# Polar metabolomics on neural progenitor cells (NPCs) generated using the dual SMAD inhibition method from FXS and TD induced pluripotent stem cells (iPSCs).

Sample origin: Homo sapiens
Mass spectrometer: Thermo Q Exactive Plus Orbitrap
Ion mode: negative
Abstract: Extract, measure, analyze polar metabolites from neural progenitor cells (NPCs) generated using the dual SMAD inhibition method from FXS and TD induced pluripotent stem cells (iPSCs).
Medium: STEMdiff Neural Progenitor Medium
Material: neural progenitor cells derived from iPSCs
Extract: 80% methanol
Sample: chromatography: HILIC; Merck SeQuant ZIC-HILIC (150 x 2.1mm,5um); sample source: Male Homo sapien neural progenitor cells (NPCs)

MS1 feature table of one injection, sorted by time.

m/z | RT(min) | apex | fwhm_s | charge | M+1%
72.942 | 7.66 | 2.6e5 | 13 | - | -
286.880 | 7.66 | 2.6e5 | 13 | - | -
70.945 | 7.66 | 2.1e5 | 10 | - | -
158.081 | 7.69 | 2.6e5 | 26 | - | -
288.877 | 7.69 | 1.9e5 | 12 | - | -
140.001 | 7.69 | 1.8e5 | 13 | - | -
276.057 | 7.69 | 1.7e5 | 17 | - | -
366.886 | 7.69 | 1.6e5 | 20 | - | -
102.018 | 7.71 | 1.1e6 | 42 | - | -
85.028 | 7.71 | 1.1e6 | 30 | - | -
144.868 | 7.71 | 1.1e6 | 19 | - | -
192.066 | 7.71 | 1.1e6 | 23 | - | -
172.957 | 7.71 | 9.8e5 | 23 | - | -
112.984 | 7.71 | 6.7e5 | 21 | - | -
146.045 | 7.71 | 6.3e5 | 13 | - | -
364.889 | 7.71 | 3.2e5 | 20 | - | -
110.898 | 7.71 | 2.6e5 | 23 | - | -
154.946 | 7.71 | 2.4e5 | 20 | - | -
293.081 | 7.71 | 1.6e5 | 7 | - | -
80.024 | 7.71 | 1.5e5 | 6 | - | -
346.879 | 7.71 | 1.4e5 | 17 | - | -
378.098 | 7.72 | 7.7e5 | 7 | 1 | 12
364.105 | 7.72 | 2.3e5 | 10 | - | -
327.037 | 7.72 | 1.7e5 | 10 | - | -
364.118 | 7.72 | 1.4e5 | 6 | - | -
306.077 | 7.73 | 1.2e6 | 20 | - | -
105.018 | 7.73 | 1.0e6 | 17 | - | -
116.034 | 7.73 | 9.6e5 | 40 | - | -
94.003 | 7.73 | 7.6e5 | 7 | - | -
130.050 | 7.73 | 5.9e5 | 27 | - | -
277.051 | 7.73 | 5.3e5 | 17 | - | -
438.984 | 7.73 | 4.6e5 | 4 | - | -
382.075 | 7.73 | 3.6e5 | 5 | - | -
241.029 | 7.73 | 3.5e5 | 7 | - | -
123.030 | 7.73 | 3.5e5 | 11 | - | -
287.911 | 7.73 | 3.4e5 | 22 | - | -
205.052 | 7.73 | 3.1e5 | 9 | - | -
130.013 | 7.73 | 3.1e5 | 24 | - | -
225.054 | 7.73 | 3.0e5 | 5 | - | -
217.072 | 7.73 | 3.0e5 | 11 | - | -
207.088 | 7.73 | 2.9e5 | 11 | - | -
268.901 | 7.73 | 2.9e5 | 7 | - | -
464.981 | 7.73 | 2.7e5 | 4 | - | -
100.003 | 7.73 | 2.7e5 | 27 | - | -
156.040 | 7.73 | 2.7e5 | 10 | - | -
284.775 | 7.73 | 2.5e5 | 4 | - | -
164.057 | 7.73 | 2.5e5 | 11 | - | -
234.002 | 7.73 | 2.5e5 | 13 | - | -
234.921 | 7.73 | 2.4e5 | 20 | - | -
182.056 | 7.73 | 2.3e5 | 10 | - | -
387.003 | 7.73 | 2.3e5 | 9 | - | -
141.029 | 7.73 | 2.3e5 | 11 | - | -
127.014 | 7.73 | 2.1e5 | 16 | - | -
136.014 | 7.73 | 2.0e5 | 13 | - | -
158.054 | 7.73 | 2.0e5 | 10 | - | -
197.092 | 7.73 | 2.0e5 | 10 | - | -
412.072 | 7.73 | 1.7e5 | 4 | - | -
229.049 | 7.73 | 1.6e5 | 7 | - | -
248.071 | 7.73 | 1.6e5 | 7 | - | -
405.014 | 7.73 | 1.6e5 | 4 | - | -
265.019 | 7.73 | 1.6e5 | 6 | - | -
296.126 | 7.73 | 1.5e5 | 20 | - | -
437.988 | 7.73 | 1.5e5 | 4 | - | -
239.140 | 7.73 | 1.4e5 | 25 | - | -
235.073 | 7.73 | 1.3e5 | 4 | - | -
360.011 | 7.74 | 8.6e5 | 4 | - | -
237.124 | 7.74 | 7.8e5 | 36 | - | -
471.079 | 7.74 | 7.1e5 | 3 | - | -
244.023 | 7.74 | 6.6e5 | 7 | - | -
507.055 | 7.74 | 4.2e5 | 4 | - | -
293.010 | 7.74 | 3.8e5 | 10 | - | -
347.075 | 7.74 | 3.0e5 | 10 | - | -
470.082 | 7.74 | 3.0e5 | 4 | - | -
396.984 | 7.74 | 2.5e5 | 4 | - | -
377.086 | 7.74 | 2.3e5 | 20 | - | -
299.025 | 7.74 | 2.3e5 | 12 | - | -
328.168 | 7.74 | 2.1e5 | 26 | 1 | 25
506.059 | 7.74 | 2.1e5 | 4 | - | -
234.014 | 7.74 | 1.9e5 | 6 | - | -
239.077 | 7.74 | 1.8e5 | 17 | - | -
246.020 | 7.74 | 1.8e5 | 6 | - | -
549.057 | 7.74 | 1.4e5 | 6 | - | -
295.007 | 7.74 | 1.3e5 | 10 | - | -
270.898 | 7.74 | 1.3e5 | 21 | - | -
142.050 | 7.76 | 1.2e6 | 33 | - | -
190.035 | 7.76 | 1.2e6 | 48 | - | -
88.003 | 7.76 | 1.1e6 | 18 | - | -
162.838 | 7.76 | 7.7e5 | 10 | - | -
83.012 | 7.76 | 6.9e5 | 53 | - | -
169.833 | 7.76 | 4.9e5 | 6 | - | -
211.973 | 7.76 | 4.6e5 | 4 | - | -
167.836 | 7.76 | 4.3e5 | 7 | - | -
144.001 | 7.76 | 4.2e5 | 44 | - | -
84.019 | 7.76 | 3.5e5 | 13 | - | -
220.083 | 7.76 | 3.2e5 | 6 | - | -
98.035 | 7.76 | 3.2e5 | 27 | - | -
245.007 | 7.76 | 2.8e5 | 11 | - | -
124.987 | 7.76 | 2.7e5 | 30 | - | -
168.040 | 7.76 | 2.5e5 | 7 | - | -
84.027 | 7.76 | 2.3e5 | 14 | - | -
180.041 | 7.76 | 2.2e5 | 9 | - | -
112.011 | 7.76 | 2.1e5 | 11 | - | -
369.121 | 7.76 | 2.0e5 | 11 | - | -
126.018 | 7.76 | 2.0e5 | 35 | - | -
167.056 | 7.76 | 2.0e5 | 7 | - | -
186.043 | 7.76 | 1.8e5 | 7 | - | -
106.043 | 7.76 | 1.6e5 | 7 | - | -
233.067 | 7.76 | 1.3e5 | 6 | - | -
219.088 | 7.78 | 2.5e5 | 6 | - | -
147.055 | 7.78 | 2.0e5 | 7 | - | -
187.097 | 7.78 | 2.0e5 | 28 | - | -
172.070 | 7.78 | 1.9e5 | 8 | - | -
247.003 | 7.78 | 1.8e5 | 3 | - | -
144.065 | 7.78 | 1.8e5 | 23 | - | -
160.070 | 7.78 | 1.8e5 | 9 | - | -
197.082 | 7.78 | 1.6e5 | 7 | - | -
228.981 | 7.78 | 1.5e5 | 7 | - | -
295.055 | 7.78 | 1.5e5 | 6 | - | -
306.100 | 7.79 | 3.0e5 | 11 | - | -
197.807 | 7.81 | 8.9e5 | 10 | - | -
195.810 | 7.81 | 6.9e5 | 13 | - | -
199.804 | 7.81 | 4.3e5 | 11 | - | -
211.001 | 7.81 | 2.8e5 | 8 | - | -
172.051 | 7.81 | 2.7e5 | 10 | - | -
73.028 | 7.83 | 3.5e5 | 37 | - | -
218.104 | 7.83 | 2.9e5 | 35 | - | -
117.044 | 7.83 | 2.4e5 | 10 | - | -
155.035 | 7.83 | 2.3e5 | 11 | - | -
170.996 | 7.83 | 1.8e5 | 21 | - | -
686.100 | 7.83 | 1.6e5 | 10 | 1 | 27
137.054 | 7.83 | 1.3e5 | 7 | - | -
269.212 | 7.83 | 1.6e5 | 44 | - | -
664.118 | 7.85 | 9.7e5 | 10 | 1 | 28
383.100 | 7.85 | 7.6e5 | 10 | 1 | 14
193.065 | 7.85 | 7.1e5 | 8 | - | -
176.009 | 7.85 | 4.3e5 | 10 | - | -
310.078 | 7.85 | 2.4e5 | 10 | - | -
91.039 | 7.85 | 1.9e5 | 17 | - | -
139.014 | 7.85 | 1.4e5 | 7 | - | -
84.044 | 7.85 | 1.3e5 | 6 | - | -
331.555 | 7.85 | 1.3e5 | 7 | - | -
298.114 | 7.86 | 6.3e5 | 8 | - | -
72.008 | 7.88 | 2.4e5 | 14 | - | -
76.003 | 7.88 | 2.4e5 | 18 | - | -
382.104 | 7.88 | 1.9e5 | 10 | - | -
211.083 | 7.88 | 1.6e5 | 10 | - | -
353.090 | 7.88 | 4.6e5 | 8 | 1 | 13
271.102 | 7.88 | 2.5e5 | 7 | - | -
119.033 | 7.90 | 4.2e5 | 31 | - | -
249.109 | 7.90 | 1.3e5 | 8 | - | -
188.020 | 7.92 | 9.1e5 | 13 | - | -
241.084 | 7.92 | 3.5e5 | 4 | - | -
190.017 | 7.92 | 3.2e5 | 11 | - | -
166.038 | 7.92 | 1.8e5 | 8 | - | -
258.100 | 7.92 | 1.3e5 | 20 | - | -
226.084 | 7.92 | 1.2e5 | 8 | - | -
240.100 | 7.92 | 1.2e5 | 14 | - | -
171.005 | 7.95 | 7.7e5 | 11 | - | -
283.114 | 7.95 | 6.7e5 | 7 | 1 | 15
183.067 | 7.95 | 5.7e5 | 17 | - | -
242.080 | 7.95 | 4.3e5 | 10 | - | -
211.073 | 7.95 | 4.1e5 | 7 | - | -
112.050 | 7.95 | 3.9e5 | 34 | - | -
387.165 | 7.95 | 3.1e5 | 7 | 1 | 11
292.073 | 7.95 | 3.0e5 | 9 | - | -
172.051 | 7.95 | 2.9e5 | 6 | - | -
256.095 | 7.95 | 2.8e5 | 10 | - | -
176.082 | 7.95 | 2.6e5 | 31 | - | -
213.078 | 7.95 | 2.5e5 | 7 | - | -
115.029 | 7.95 | 2.5e5 | 27 | - | -
182.046 | 7.95 | 2.4e5 | 7 | - | -
122.071 | 7.95 | 2.3e5 | 13 | - | -
78.958 | 7.95 | 2.2e5 | 17 | - | -
378.085 | 7.95 | 2.0e5 | 21 | - | -
164.057 | 7.95 | 1.9e5 | 6 | - | -
197.021 | 7.95 | 1.9e5 | 8 | - | -
143.070 | 7.95 | 1.8e5 | 16 | - | -
182.056 | 7.95 | 1.8e5 | 11 | - | -
212.057 | 7.95 | 1.8e5 | 7 | - | -
167.056 | 7.95 | 1.7e5 | 8 | - | -
108.032 | 7.95 | 1.7e5 | 6 | - | -
141.066 | 7.95 | 1.7e5 | 14 | - | -
131.043 | 7.95 | 1.6e5 | 16 | - | -
149.082 | 7.95 | 1.5e5 | 10 | - | -
341.072 | 7.95 | 1.4e5 | 10 | - | -
216.052 | 7.95 | 1.4e5 | 6 | - | -
221.104 | 7.95 | 1.3e5 | 6 | - | -
107.060 | 7.95 | 1.2e5 | 6 | - | -
260.115 | 7.95 | 1.2e5 | 11 | - | -
318.096 | 7.95 | 4.7e5 | 11 | - | -
310.126 | 7.97 | 6.2e5 | 12 | 1 | 13
139.983 | 7.97 | 5.6e5 | 14 | - | -
254.015 | 7.97 | 5.3e5 | 16 | - | -
96.976 | 7.97 | 2.6e5 | 31 | - | -
212.074 | 7.97 | 1.9e5 | 16 | - | -
74.992 | 7.97 | 1.7e5 | 27 | - | -
394.079 | 7.97 | 1.5e5 | 23 | - | -
182.963 | 7.97 | 1.3e5 | 11 | - | -
396.095 | 7.97 | 2.2e5 | 18 | - | -
366.109 | 7.99 | 1.1e6 | 22 | - | -
